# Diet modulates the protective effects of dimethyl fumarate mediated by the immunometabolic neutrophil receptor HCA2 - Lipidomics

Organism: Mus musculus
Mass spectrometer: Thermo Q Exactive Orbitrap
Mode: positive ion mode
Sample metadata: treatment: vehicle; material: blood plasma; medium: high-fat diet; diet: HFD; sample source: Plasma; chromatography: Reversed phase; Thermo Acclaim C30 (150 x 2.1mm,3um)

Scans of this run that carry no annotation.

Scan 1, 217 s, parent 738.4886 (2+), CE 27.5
mz 111.0443 abund 8
mz 113.0602 abund 5
mz 131.0709 abund 6
mz 133.0864 abund 85
mz 137.0601 abund 5
mz 155.0707 abund 7
mz 175.0974 abund 4
mz 177.1127 abund 23
mz 195.1230 abund 5
mz 199.0970 abund 6
mz 239.1494 abund 6
mz 243.1246 abund 5
mz 283.1774 abund 4
mz 287.1494 abund 7
mz 309.2796 abund 100
mz 310.2832 abund 5
mz 331.1765 abund 5
mz 375.2035 abund 4

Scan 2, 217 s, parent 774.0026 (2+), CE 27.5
mz 111.0444 abund 4
mz 113.0594 abund 3
mz 131.0706 abund 4
mz 133.0864 abund 51
mz 137.0601 abund 4
mz 155.0707 abund 5
mz 175.0966 abund 3
mz 177.1127 abund 13
mz 239.1498 abund 4
mz 283.1756 abund 4
mz 309.2795 abund 100
mz 310.2830 abund 23

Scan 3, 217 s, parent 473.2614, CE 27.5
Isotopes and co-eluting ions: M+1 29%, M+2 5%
mz 53.0092 abund 4
mz 91.9488 abund 19
mz 91.9550 abund 10
mz 121.9251 abund 5
mz 146.9822 abund 49
mz 166.9690 abund 6
mz 327.2894 abund 37
mz 335.0580 abund 6
mz 364.7707 abund 6
mz 473.2652 abund 100

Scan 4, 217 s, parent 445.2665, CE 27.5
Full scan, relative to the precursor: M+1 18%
mz 56.9257 abund 7
mz 67.8803 abund 6
mz 91.9474 abund 10
mz 91.9536 abund 45
mz 182.8063 abund 9
mz 445.2705 abund 100

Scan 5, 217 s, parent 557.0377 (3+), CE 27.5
mz 120.7619 abund 44
mz 123.4134 abund 53
mz 138.2619 abund 43
mz 156.6440 abund 58
mz 189.0139 abund 70
mz 193.8144 abund 54
mz 204.1150 abund 57
mz 218.0509 abund 57
mz 229.7448 abund 62
mz 232.4645 abund 69
mz 558.6077 abund 100
mz 743.4691 abund 93
mz 1399.3066 abund 96

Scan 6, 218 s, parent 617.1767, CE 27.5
mz 89.0601 abund 3
mz 90.8970 abund 1
mz 91.9533 abund 2
mz 104.1076 abund 1
mz 133.0867 abund 2
mz 309.2808 abund 4
mz 310.2828 abund 1
mz 473.2674 abund 1
mz 557.1649 abund 1
mz 558.1683 abund 27
mz 617.1818 abund 100

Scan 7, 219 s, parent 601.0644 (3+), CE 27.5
mz 125.1925 abund 12
mz 133.0861 abund 35
mz 135.2655 abund 10
mz 156.8038 abund 13
mz 177.1129 abund 18
mz 189.0507 abund 13
mz 194.8390 abund 14
mz 198.2310 abund 15
mz 208.8452 abund 15
mz 309.2800 abund 100
mz 317.8493 abund 16
mz 323.4357 abund 17
mz 507.6211 abund 20
mz 513.4868 abund 20
mz 533.3383 abund 31
mz 564.4931 abund 21
mz 903.4504 abund 27

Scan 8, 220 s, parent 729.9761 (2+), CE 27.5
mz 111.0443 abund 6
mz 113.0605 abund 5
mz 121.1019 abund 3
mz 131.0710 abund 5
mz 133.0864 abund 61
mz 137.0605 abund 5
mz 155.0710 abund 7
mz 177.1127 abund 17
mz 195.1241 abund 4
mz 199.0981 abund 4
mz 239.1503 abund 4
mz 243.1244 abund 4
mz 283.1776 abund 4
mz 287.1512 abund 3
mz 309.2797 abund 100
mz 310.2827 abund 24
mz 331.1761 abund 4
mz 375.2049 abund 3

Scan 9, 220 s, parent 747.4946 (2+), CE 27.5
mz 111.0440 abund 6
mz 113.1268 abund 6
mz 133.0863 abund 48
mz 174.0662 abund 6
mz 177.1126 abund 15
mz 251.6079 abund 6
mz 283.2639 abund 100
mz 309.2804 abund 19
mz 353.1773 abund 6
mz 468.9052 abund 7
mz 645.6147 abund 7
mz 651.8481 abund 6
mz 912.6014 abund 7
mz 990.2296 abund 7
mz 1144.9861 abund 6
mz 1251.5581 abund 7

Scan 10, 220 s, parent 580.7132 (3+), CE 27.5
mz 127.4157 abund 11
mz 131.2890 abund 10
mz 133.0858 abund 50
mz 177.1120 abund 14
mz 184.0733 abund 41
mz 213.0412 abund 13
mz 219.1238 abund 13
mz 264.2840 abund 13
mz 265.2521 abund 15
mz 297.1088 abund 14
mz 309.2800 abund 100
mz 321.7768 abund 14
mz 422.9771 abund 14
mz 521.3127 abund 19
mz 825.8047 abund 16
mz 1649.0879 abund 26

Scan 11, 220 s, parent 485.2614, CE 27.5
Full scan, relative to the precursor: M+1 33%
mz 53.9186 abund 19
mz 89.1255 abund 19
mz 91.9510 abund 75
mz 104.1075 abund 100
mz 105.1109 abund 39
mz 146.9828 abund 25
mz 307.9781 abund 22
mz 463.0007 abund 25
mz 485.2642 abund 48

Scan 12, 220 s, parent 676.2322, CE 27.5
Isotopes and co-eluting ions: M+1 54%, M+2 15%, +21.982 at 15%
mz 557.1664 abund 9
mz 616.1789 abund 100

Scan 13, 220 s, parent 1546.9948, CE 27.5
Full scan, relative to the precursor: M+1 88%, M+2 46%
mz 107.8483 abund 30
mz 118.1980 abund 34
mz 171.8611 abund 38
mz 227.7884 abund 43
mz 267.2230 abund 56
mz 291.9166 abund 53
mz 309.2775 abund 100
mz 432.0598 abund 60
mz 547.1285 abund 60
mz 627.4660 abund 58
mz 1078.3906 abund 63
mz 1200.9878 abund 68

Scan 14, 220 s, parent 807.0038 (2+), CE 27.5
mz 121.1403 abund 4
mz 133.0863 abund 41
mz 134.0891 abund 7
mz 184.0740 abund 9
mz 199.0971 abund 5
mz 283.2635 abund 10
mz 287.1229 abund 6
mz 292.9828 abund 6
mz 309.2787 abund 100
mz 310.2827 abund 45
mz 311.2870 abund 29
mz 338.3286 abund 7
mz 537.2162 abund 7
mz 611.6542 abund 8
mz 1159.9401 abund 8
mz 1170.4152 abund 10
mz 1287.7258 abund 26
mz 1331.7794 abund 11

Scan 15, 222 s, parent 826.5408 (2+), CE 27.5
mz 133.0864 abund 25
mz 177.1129 abund 8
mz 309.2797 abund 100
mz 310.2827 abund 4

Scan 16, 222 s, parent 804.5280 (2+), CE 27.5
mz 133.0864 abund 25
mz 177.1128 abund 8
mz 309.2796 abund 100
mz 310.2833 abund 4

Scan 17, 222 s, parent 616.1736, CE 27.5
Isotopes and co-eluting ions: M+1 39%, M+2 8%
mz 61.9066 abund 1
mz 89.0599 abund 4
mz 91.9493 abund 2
mz 91.9546 abund 2
mz 133.0864 abund 2
mz 309.2810 abund 2
mz 427.3609 abund 1
mz 507.4277 abund 1
mz 529.4612 abund 1
mz 557.1659 abund 27
mz 616.1790 abund 100

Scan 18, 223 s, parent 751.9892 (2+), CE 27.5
mz 111.0445 abund 4
mz 113.0601 abund 4
mz 131.0707 abund 4
mz 133.0864 abund 45
mz 137.0606 abund 4
mz 155.0707 abund 5
mz 177.1127 abund 11
mz 287.1505 abund 3
mz 309.2795 abund 100

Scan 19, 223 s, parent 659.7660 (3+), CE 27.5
mz 161.1999 abund 5
mz 169.7181 abund 4
mz 171.8577 abund 4
mz 177.1126 abund 10
mz 225.4128 abund 4
mz 273.8828 abund 6
mz 283.1771 abund 7
mz 283.2646 abund 11
mz 309.2797 abund 100
mz 310.2831 abund 9
mz 376.0665 abund 7
mz 475.4407 abund 6
mz 483.0591 abund 6
mz 513.0812 abund 6
mz 617.1839 abund 12
mz 618.1844 abund 65
mz 619.1815 abund 9
mz 1004.4980 abund 7

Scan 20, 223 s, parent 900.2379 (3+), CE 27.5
mz 189.6471 abund 10
mz 218.9283 abund 12
mz 222.5613 abund 10
mz 309.2799 abund 25
mz 311.2954 abund 100
mz 312.2972 abund 15
mz 392.2372 abund 14
mz 414.7237 abund 14

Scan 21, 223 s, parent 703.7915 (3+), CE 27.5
mz 177.1125 abund 20
mz 183.6510 abund 10
mz 184.0735 abund 26
mz 283.2637 abund 74
mz 291.2324 abund 12
mz 295.1656 abund 12
mz 309.2791 abund 100
mz 360.3630 abund 12
mz 494.2154 abund 13
mz 500.6362 abund 18
mz 805.9184 abund 15
mz 1192.8104 abund 17

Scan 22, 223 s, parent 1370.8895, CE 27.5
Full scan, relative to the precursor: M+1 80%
mz 104.1075 abund 91
mz 133.0865 abund 49
mz 185.1828 abund 43
mz 202.1212 abund 37
mz 261.2686 abund 51
mz 309.2782 abund 100
mz 375.6938 abund 42
mz 483.7548 abund 44
mz 781.6890 abund 42
mz 781.8501 abund 46
mz 791.4791 abund 44

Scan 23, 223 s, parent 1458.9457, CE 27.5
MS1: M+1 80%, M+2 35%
mz 133.0868 abund 52
mz 152.9130 abund 65
mz 157.9893 abund 52
mz 213.0895 abund 55
mz 309.2811 abund 100
mz 373.7962 abund 63
mz 970.0084 abund 62

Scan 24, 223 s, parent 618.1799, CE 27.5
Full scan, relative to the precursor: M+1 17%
mz 91.9481 abund 7
mz 91.9536 abund 7
mz 483.0063 abund 4
mz 559.1705 abund 21
mz 618.1841 abund 100

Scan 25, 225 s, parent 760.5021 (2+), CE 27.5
mz 111.0444 abund 4
mz 131.0704 abund 3
mz 133.0863 abund 41
mz 155.0703 abund 3
mz 177.1128 abund 10
mz 239.1495 abund 3
mz 243.1222 abund 4
mz 309.2795 abund 100
mz 310.2829 abund 6

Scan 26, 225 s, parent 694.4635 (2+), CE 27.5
mz 111.0443 abund 5
mz 131.0706 abund 3
mz 133.0863 abund 47
mz 155.0708 abund 4
mz 177.1128 abund 10
mz 184.0739 abund 6
mz 199.0986 abund 3
mz 243.1229 abund 5
mz 265.2529 abund 4
mz 287.1494 abund 7
mz 309.2795 abund 100
mz 310.2828 abund 5
mz 331.1764 abund 4
mz 375.2039 abund 3

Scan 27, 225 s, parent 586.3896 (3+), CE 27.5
mz 127.1216 abund 39
mz 152.9915 abund 38
mz 212.9357 abund 42
mz 292.3519 abund 51
mz 318.6560 abund 55
mz 348.5888 abund 55
mz 459.2474 abund 100
mz 488.6168 abund 60
mz 518.3262 abund 93
mz 612.5759 abund 64
mz 1269.0387 abund 68

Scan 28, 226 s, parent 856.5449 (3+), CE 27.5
mz 177.1122 abund 21
mz 244.5230 abund 12
mz 264.2120 abund 14
mz 268.2703 abund 13
mz 281.6375 abund 15
mz 283.1752 abund 19
mz 309.2793 abund 29
mz 311.2952 abund 100
mz 312.2989 abund 22
mz 363.8123 abund 14
mz 368.2027 abund 14
mz 810.0502 abund 17
mz 957.9833 abund 20
mz 1795.0870 abund 19

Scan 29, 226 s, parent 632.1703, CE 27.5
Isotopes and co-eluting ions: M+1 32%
mz 58.9236 abund 18
mz 91.9507 abund 70
mz 97.9880 abund 22
mz 509.5285 abund 30
mz 572.1492 abund 38
mz 573.1653 abund 28
mz 604.1760 abund 28
mz 614.1523 abund 33
mz 632.1730 abund 100

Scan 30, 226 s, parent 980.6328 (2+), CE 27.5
mz 172.8577 abund 17
mz 193.7520 abund 16
mz 283.5844 abund 23
mz 309.2796 abund 100
mz 418.3873 abund 27
mz 425.6401 abund 25
mz 463.9166 abund 23
mz 512.4577 abund 28
mz 517.2271 abund 25
mz 725.4973 abund 26
mz 778.7770 abund 42
mz 832.6074 abund 27
mz 952.7361 abund 28
mz 1134.0354 abund 27
mz 1386.4194 abund 31
mz 1650.3090 abund 34

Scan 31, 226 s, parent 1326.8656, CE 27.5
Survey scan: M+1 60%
mz 91.9474 abund 29
mz 91.9536 abund 100
mz 104.1072 abund 24
mz 111.0438 abund 25
mz 133.0863 abund 57
mz 235.2047 abund 18
mz 238.2436 abund 21
mz 309.2802 abund 55
mz 386.2892 abund 19
mz 421.3490 abund 22
mz 450.0943 abund 25
mz 509.9713 abund 22
mz 570.1948 abund 20
mz 730.7906 abund 22
mz 760.9244 abund 22

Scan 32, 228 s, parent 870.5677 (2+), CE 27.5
mz 133.0862 abund 35
mz 155.0703 abund 4
mz 177.1124 abund 12
mz 184.0742 abund 9
mz 283.1744 abund 3
mz 307.2642 abund 4
mz 309.2794 abund 100
mz 310.2826 abund 4
mz 311.2946 abund 14

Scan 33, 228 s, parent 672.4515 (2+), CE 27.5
mz 108.5174 abund 5
mz 117.6342 abund 5
mz 133.0863 abund 32
mz 142.5526 abund 5
mz 146.9825 abund 20
mz 151.0968 abund 6
mz 170.6203 abund 5
mz 177.1132 abund 10
mz 184.0743 abund 20
mz 215.1317 abund 8
mz 220.4212 abund 6
mz 232.6358 abund 5
mz 309.2802 abund 78
mz 335.3835 abund 7
mz 487.2768 abund 7
mz 489.3565 abund 100
mz 613.3492 abund 52
mz 1251.7537 abund 7

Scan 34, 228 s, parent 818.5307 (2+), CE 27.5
mz 113.0600 abund 6
mz 128.7306 abund 4
mz 131.0702 abund 3
mz 131.4762 abund 3
mz 133.0865 abund 36
mz 155.0713 abund 4
mz 163.4929 abund 3
mz 167.3693 abund 3
mz 177.1128 abund 13
mz 207.5515 abund 4
mz 272.5287 abund 5
mz 309.2790 abund 100
mz 310.2834 abund 26
mz 487.2824 abund 17
mz 546.3563 abund 23

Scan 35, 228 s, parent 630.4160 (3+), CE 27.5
mz 133.0858 abund 58
mz 177.1124 abund 28
mz 203.0089 abund 40
mz 203.2651 abund 26
mz 246.0606 abund 29
mz 283.2649 abund 54
mz 309.2803 abund 51
mz 527.2101 abund 100
mz 1117.6274 abund 40
mz 1182.3405 abund 46
mz 1255.0957 abund 45
mz 1413.5597 abund 49
mz 1471.9115 abund 47
mz 1802.5892 abund 54

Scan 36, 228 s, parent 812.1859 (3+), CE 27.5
mz 177.1122 abund 15
mz 187.0835 abund 11
mz 269.2452 abund 17
mz 276.1067 abund 13
mz 279.7202 abund 13
mz 309.2789 abund 39
mz 311.2955 abund 100
mz 312.2989 abund 20
mz 345.5216 abund 15
mz 415.2530 abund 19
mz 585.2276 abund 15
mz 1765.9329 abund 20

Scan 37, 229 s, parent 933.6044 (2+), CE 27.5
mz 131.9567 abund 16
mz 133.0859 abund 49
mz 139.5883 abund 15
mz 215.1272 abund 24
mz 271.5710 abund 20
mz 293.1797 abund 21
mz 309.2798 abund 100
mz 440.9758 abund 25
mz 451.5107 abund 26
mz 548.3710 abund 25
mz 590.5383 abund 24
mz 1582.0341 abund 33
mz 1582.4612 abund 36

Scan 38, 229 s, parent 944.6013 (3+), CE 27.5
mz 233.3559 abund 44
mz 268.9949 abund 44
mz 311.2960 abund 96
mz 312.2979 abund 52
mz 333.8957 abund 42
mz 527.5719 abund 53
mz 533.8787 abund 45
mz 546.3590 abund 100
mz 875.1598 abund 57
mz 1994.6843 abund 73
mz 2239.0098 abund 77

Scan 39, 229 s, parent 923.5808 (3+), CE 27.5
mz 196.6784 abund 40
mz 253.8179 abund 40
mz 309.2795 abund 64
mz 337.3101 abund 100
mz 514.9156 abund 60
mz 1024.0038 abund 58

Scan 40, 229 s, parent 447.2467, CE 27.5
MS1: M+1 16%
mz 59.9656 abund 8
mz 60.0402 abund 7
mz 91.9519 abund 18
mz 148.9978 abund 75
mz 172.9737 abund 8
mz 184.8162 abund 9
mz 216.2333 abund 9
mz 238.9570 abund 9
mz 299.2587 abund 33
mz 387.0387 abund 9
mz 447.2492 abund 100

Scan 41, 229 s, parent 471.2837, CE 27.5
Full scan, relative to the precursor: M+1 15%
mz 62.0703 abund 34
mz 91.9515 abund 100
mz 234.0446 abund 40
mz 354.0294 abund 40
mz 386.7041 abund 52
mz 412.3261 abund 43
mz 471.2867 abund 83

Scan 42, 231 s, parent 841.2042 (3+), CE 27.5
mz 177.1125 abund 17
mz 191.8271 abund 8
mz 229.7146 abund 8
mz 283.1769 abund 9
mz 309.2791 abund 47
mz 310.2847 abund 20
mz 311.2954 abund 100
mz 371.2303 abund 15
mz 431.0539 abund 14
mz 584.3699 abund 13
mz 684.5217 abund 13
mz 1530.3315 abund 13
mz 1926.7964 abund 17
mz 2028.0200 abund 15

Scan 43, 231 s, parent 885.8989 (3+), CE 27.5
mz 266.1281 abund 9
mz 283.1767 abund 9
mz 309.2789 abund 26
mz 311.2952 abund 100
mz 323.2588 abund 10
mz 327.1949 abund 11
mz 546.3583 abund 16

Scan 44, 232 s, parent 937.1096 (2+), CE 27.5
mz 133.0858 abund 64
mz 146.6547 abund 13
mz 160.5856 abund 14
mz 172.3945 abund 14
mz 309.2795 abund 100
mz 310.2815 abund 36
mz 328.2076 abund 20
mz 340.7586 abund 18
mz 468.3945 abund 19
mz 643.2487 abund 25

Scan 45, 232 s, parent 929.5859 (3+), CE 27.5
mz 219.3722 abund 33
mz 231.8468 abund 27
mz 311.2950 abund 100
mz 357.2162 abund 32
mz 688.3079 abund 37
mz 1072.4408 abund 40
mz 1889.0844 abund 49
mz 2591.9697 abund 53

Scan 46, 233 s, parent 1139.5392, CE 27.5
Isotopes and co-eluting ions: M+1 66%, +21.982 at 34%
mz 86.0967 abund 10
mz 104.1070 abund 5
mz 146.9822 abund 8
mz 487.2820 abund 7
mz 488.2836 abund 7
mz 489.2853 abund 3
mz 546.3544 abund 8
mz 547.3600 abund 5
mz 616.1786 abund 100

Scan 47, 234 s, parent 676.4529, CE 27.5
mz 86.0969 abund 3
mz 89.0602 abund 4
mz 91.9480 abund 3
mz 91.9535 abund 5
mz 184.0739 abund 100
mz 557.1631 abund 8
mz 616.1784 abund 93

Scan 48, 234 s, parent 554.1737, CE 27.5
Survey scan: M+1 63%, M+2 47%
mz 91.9481 abund 69
mz 91.9538 abund 100
mz 104.1073 abund 87
mz 123.0717 abund 36
mz 164.9093 abund 32
mz 184.0739 abund 62
mz 214.0813 abund 36
mz 310.1482 abund 39
mz 316.3691 abund 35
mz 329.7959 abund 36
mz 445.7945 abund 38
mz 484.1450 abund 43
mz 492.8836 abund 36

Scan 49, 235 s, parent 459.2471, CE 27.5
mz 91.9472 abund 38
mz 91.9525 abund 100
mz 146.9816 abund 24
mz 313.2740 abund 36
mz 316.1674 abund 23
mz 318.6636 abund 31
mz 459.2493 abund 50

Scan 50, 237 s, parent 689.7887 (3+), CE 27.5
mz 148.4716 abund 7
mz 151.2267 abund 7
mz 160.9466 abund 7
mz 177.1125 abund 18
mz 198.7993 abund 8
mz 252.2939 abund 8
mz 311.2950 abund 100
mz 312.3008 abund 11
mz 590.1182 abund 11
mz 1086.1227 abund 12
mz 1333.4468 abund 13
mz 1359.4548 abund 16
mz 1803.6062 abund 16

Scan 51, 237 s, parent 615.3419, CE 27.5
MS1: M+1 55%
mz 91.9531 abund 96
mz 104.1075 abund 100
mz 146.9819 abund 25
mz 252.0514 abund 23
mz 368.7929 abund 25
mz 378.7744 abund 26
mz 434.9429 abund 23
mz 488.2803 abund 62

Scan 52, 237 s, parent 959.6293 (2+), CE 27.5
mz 132.4539 abund 9
mz 133.0858 abund 44
mz 167.6838 abund 7
mz 172.4571 abund 7
mz 177.1123 abund 13
mz 177.8026 abund 9
mz 208.4223 abund 10
mz 247.9268 abund 9
mz 309.2792 abund 29
mz 311.2948 abund 100
mz 352.1178 abund 11
mz 365.8234 abund 11
mz 385.7189 abund 11
mz 411.4759 abund 12
mz 412.9224 abund 11
mz 431.4875 abund 12
mz 1044.1233 abund 17
mz 1785.0277 abund 15

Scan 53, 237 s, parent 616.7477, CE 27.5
mz 76.9455 abund 14
mz 89.9797 abund 19
mz 91.9490 abund 58
mz 275.1130 abund 17
mz 292.9289 abund 19
mz 557.1646 abund 100
mz 558.1647 abund 24

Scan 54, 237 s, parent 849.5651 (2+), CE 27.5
mz 133.0862 abund 59
mz 157.3788 abund 7
mz 177.1128 abund 18
mz 181.5002 abund 7
mz 243.0026 abund 8
mz 270.5004 abund 9
mz 275.0559 abund 8
mz 309.2801 abund 57
mz 310.2832 abund 20
mz 311.2952 abund 100
mz 351.3454 abund 10
mz 468.8173 abund 9
mz 639.1517 abund 12
mz 1172.8173 abund 13
mz 1446.4415 abund 12

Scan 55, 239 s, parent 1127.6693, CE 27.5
mz 91.9518 abund 100
mz 104.1071 abund 69
mz 133.0865 abund 32
mz 165.1062 abund 27
mz 205.8748 abund 27
mz 281.8838 abund 26
mz 328.9499 abund 33
mz 487.2784 abund 54
mz 1044.3867 abund 32

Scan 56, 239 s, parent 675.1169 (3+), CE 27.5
mz 153.0792 abund 6
mz 177.1125 abund 16
mz 184.0733 abund 8
mz 191.7480 abund 7
mz 207.8694 abund 7
mz 311.2952 abund 100
mz 312.2977 abund 16
mz 607.1607 abund 9
mz 615.1904 abund 12
mz 616.1856 abund 10
mz 741.9875 abund 11
mz 811.6243 abund 11
mz 870.4230 abund 9
mz 913.0136 abund 10
mz 1228.2782 abund 12
mz 1230.7682 abund 11
mz 1691.8387 abund 12
mz 1710.8557 abund 11

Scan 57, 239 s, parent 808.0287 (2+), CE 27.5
mz 116.6286 abund 44
mz 129.4816 abund 63
mz 133.0864 abund 99
mz 144.1645 abund 50
mz 184.0736 abund 71
mz 393.9262 abund 74
mz 997.6021 abund 100
mz 1149.7765 abund 94

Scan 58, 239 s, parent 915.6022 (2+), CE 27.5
mz 131.0705 abund 4
mz 133.0862 abund 38
mz 177.1122 abund 11
mz 199.0971 abund 5
mz 221.1395 abund 5
mz 253.8099 abund 4
mz 259.6395 abund 4
mz 269.3287 abund 5
mz 300.2591 abund 5
mz 309.2793 abund 17
mz 310.2839 abund 6
mz 311.2950 abund 100
mz 331.1787 abund 6
mz 343.0255 abund 4
mz 597.1517 abund 4
mz 714.4360 abund 5
mz 1098.6725 abund 7
mz 1415.7452 abund 7

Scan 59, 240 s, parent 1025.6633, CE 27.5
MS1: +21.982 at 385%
mz 81.9542 abund 27
mz 89.0601 abund 95
mz 91.1069 abund 24
mz 91.9511 abund 100
mz 123.1274 abund 25
mz 133.0864 abund 52
mz 154.9479 abund 29
mz 171.7995 abund 29
mz 311.2945 abund 61
mz 469.9753 abund 27
mz 816.0123 abund 31
mz 859.6774 abund 36
mz 971.5142 abund 38

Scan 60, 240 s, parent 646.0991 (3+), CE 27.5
mz 133.0861 abund 37
mz 160.3288 abund 11
mz 166.8202 abund 11
mz 177.1120 abund 16
mz 177.6418 abund 12
mz 257.6810 abund 16
mz 266.8539 abund 14
mz 311.2945 abund 100
mz 312.2997 abund 32
mz 312.7655 abund 16
mz 324.7764 abund 15
mz 369.0779 abund 16
mz 676.6739 abund 21
mz 821.8768 abund 21
mz 1125.4226 abund 20
mz 1462.7137 abund 24
